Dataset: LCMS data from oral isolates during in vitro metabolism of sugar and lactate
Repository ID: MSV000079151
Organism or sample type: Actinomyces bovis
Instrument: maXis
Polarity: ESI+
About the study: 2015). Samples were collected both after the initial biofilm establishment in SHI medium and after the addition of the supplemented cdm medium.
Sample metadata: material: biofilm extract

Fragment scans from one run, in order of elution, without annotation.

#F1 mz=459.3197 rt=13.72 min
129.989 14
150.128 14
158.998 15
163.153 17
265.959 17
266.962 13
304.030 15
322.867 18
380.755 15
393.196 12
435.322 13
446.312 15
457.302 12
459.325 100

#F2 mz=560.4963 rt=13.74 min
123.079 5
135.001 5
185.890 7
215.139 6
226.945 8
269.237 6
270.974 6
273.262 5
336.930 7
353.902 7
363.909 5
376.928 7
558.561 25
560.501 100

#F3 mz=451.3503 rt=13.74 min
200.196 12
216.920 15
226.950 10
227.103 14
227.955 13
232.060 9
318.904 11
321.872 13
350.984 14
367.189 13
408.179 12
437.206 11
449.339 31
451.356 100

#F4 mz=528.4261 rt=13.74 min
129.987 16
145.903 16
200.958 28
226.949 17
258.005 18
285.120 18
391.919 18
463.807 19
480.521 26
525.604 81
526.424 19
526.548 26
526.603 25
528.430 100

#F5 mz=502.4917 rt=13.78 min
195.056 3
226.950 4
293.153 3
320.868 4
381.287 2
459.324 7
460.320 4
461.338 13
462.340 7
463.356 13
465.364 4
499.272 3
500.521 3
502.497 100

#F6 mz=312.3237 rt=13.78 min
107.967 8
131.964 5
158.971 14
196.206 8
226.956 6
243.954 6
268.303 5
271.121 7
296.279 6
310.129 9
310.305 5
312.326 100

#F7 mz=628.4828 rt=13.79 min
134.999 8
150.126 19
189.140 5
194.104 5
200.949 9
258.154 5
319.224 5
341.182 7
353.928 5
512.909 6
560.498 100
561.501 28
562.505 20
625.426 6

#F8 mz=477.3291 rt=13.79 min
135.004 60
138.064 27
226.960 25
228.235 23
228.262 20
256.264 100
270.972 37
309.104 20
326.901 21
343.264 20
409.889 21
438.046 22
475.321 49
477.332 65

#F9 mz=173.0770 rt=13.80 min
131.055 7
135.102 19
145.077 8
158.094 6
159.096 5
160.103 9
171.149 7
173.078 100

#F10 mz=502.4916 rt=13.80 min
216.923 8
226.950 8
227.946 5
252.878 5
459.324 15
460.327 9
461.343 24
462.343 9
463.353 22
464.356 7
464.664 5
465.367 8
499.321 5
502.495 100

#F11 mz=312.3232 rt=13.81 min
107.960 10
135.103 6
158.963 23
158.988 9
207.960 7
226.950 8
255.114 6
267.740 5
268.310 8
291.041 6
294.316 7
296.132 6
310.128 8
312.325 100

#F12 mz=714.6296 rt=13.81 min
173.078 28
252.267 21
264.267 34
270.978 21
325.305 22
376.319 47
377.314 14
430.329 15
496.820 16
560.499 39
561.511 16
712.464 19
712.950 14
714.635 100

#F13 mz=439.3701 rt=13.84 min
135.006 5
158.960 5
218.924 4
243.938 6
287.315 4
290.271 4
311.260 4
357.145 5
371.212 6
372.159 4
405.345 6
437.239 7
437.353 7
439.373 100

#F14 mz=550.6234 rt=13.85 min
256.269 6
264.273 6
265.151 6
265.276 8
298.346 5
341.302 6
415.315 5
481.360 8
494.569 5
507.340 6
508.398 7
547.458 5
548.529 5
550.629 100

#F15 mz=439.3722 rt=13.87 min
119.082 3
131.087 3
149.135 2
165.154 3
176.103 3
187.106 2
272.121 3
273.255 2
301.209 3
301.945 3
377.283 3
398.363 3
421.294 3
439.375 100

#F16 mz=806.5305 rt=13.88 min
135.005 27
150.130 19
156.140 15
217.114 15
224.197 16
341.206 15
601.896 17
737.516 16
738.545 100
739.552 84
783.539 16
803.597 16
804.552 16
806.540 16

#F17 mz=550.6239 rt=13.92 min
215.100 9
221.137 7
230.997 6
298.347 10
312.862 6
313.296 6
320.334 8
392.320 6
475.281 6
494.546 7
508.537 14
510.540 6
548.654 7
550.629 100

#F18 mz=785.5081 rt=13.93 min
184.075 15
226.953 43
232.918 18
243.941 16
270.980 17
387.067 14
446.816 18
503.324 15
651.881 17
714.629 19
783.702 21
783.748 19
783.877 16
785.514 100

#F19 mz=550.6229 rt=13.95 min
261.144 5
268.309 5
285.906 5
298.344 7
344.943 5
441.217 5
487.420 5
493.564 4
497.277 26
498.284 10
506.546 4
508.546 10
547.479 5
550.626 100

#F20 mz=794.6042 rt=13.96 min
132.981 11
173.077 13
200.959 11
226.951 27
286.974 10
362.929 11
394.894 11
408.102 11
437.200 17
459.888 11
522.872 11
590.168 11
657.610 11
794.610 100

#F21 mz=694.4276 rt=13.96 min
150.127 22
216.923 20
256.256 15
354.906 14
405.252 17
422.520 14
424.137 85
424.192 18
425.143 20
426.140 22
430.909 19
587.449 15
692.491 18
694.431 100

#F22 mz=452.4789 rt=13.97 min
102.088 10
111.121 11
132.985 9
174.015 10
210.184 9
228.276 9
234.994 12
242.293 10
256.261 14
268.226 17
386.195 10
438.804 10
450.242 12
452.480 100

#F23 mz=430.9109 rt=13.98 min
151.135 11
158.961 17
197.972 12
224.039 7
226.952 100
227.960 9
228.948 7
267.264 8
294.947 16
373.346 12
391.088 8
392.060 9
428.719 11
429.318 14

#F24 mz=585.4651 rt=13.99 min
135.001 27
150.128 23
151.137 16
158.963 26
161.115 21
199.068 15
226.951 24
244.984 15
274.879 18
314.996 15
379.912 16
431.903 17
582.383 15
585.473 100

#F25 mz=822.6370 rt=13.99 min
150.127 7
211.149 7
216.932 12
217.105 7
270.981 8
393.255 7
483.701 7
485.818 7
590.386 7
619.524 7
688.605 8
783.538 7
819.755 7
822.641 100

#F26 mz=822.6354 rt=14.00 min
135.015 8
146.980 8
216.916 9
226.949 20
264.254 8
265.978 10
274.164 8
278.970 7
485.344 10
642.566 8
686.711 8
755.543 8
808.678 13
822.641 100

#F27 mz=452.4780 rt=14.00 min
123.116 9
140.144 8
158.978 8
173.084 9
200.209 10
205.194 10
228.228 17
229.233 12
268.220 17
284.310 10
312.106 8
382.298 9
383.174 9
452.483 100

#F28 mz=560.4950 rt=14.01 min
135.002 35
149.067 17
187.030 17
217.104 17
221.979 19
233.092 17
245.161 17
256.259 19
273.262 21
282.290 17
313.201 20
558.510 25
558.558 60
560.499 100

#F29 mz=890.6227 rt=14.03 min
158.985 13
200.944 12
226.947 17
265.971 17
309.997 12
413.273 12
471.337 12
506.316 13
507.268 12
778.727 13
822.642 100
823.651 38
824.647 14
845.631 13

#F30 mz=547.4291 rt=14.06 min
150.128 31
226.945 33
242.920 34
281.078 36
298.002 31
341.044 31
487.398 48
508.549 64
544.267 32
544.506 38
545.294 34
545.371 31
545.483 35
547.431 100
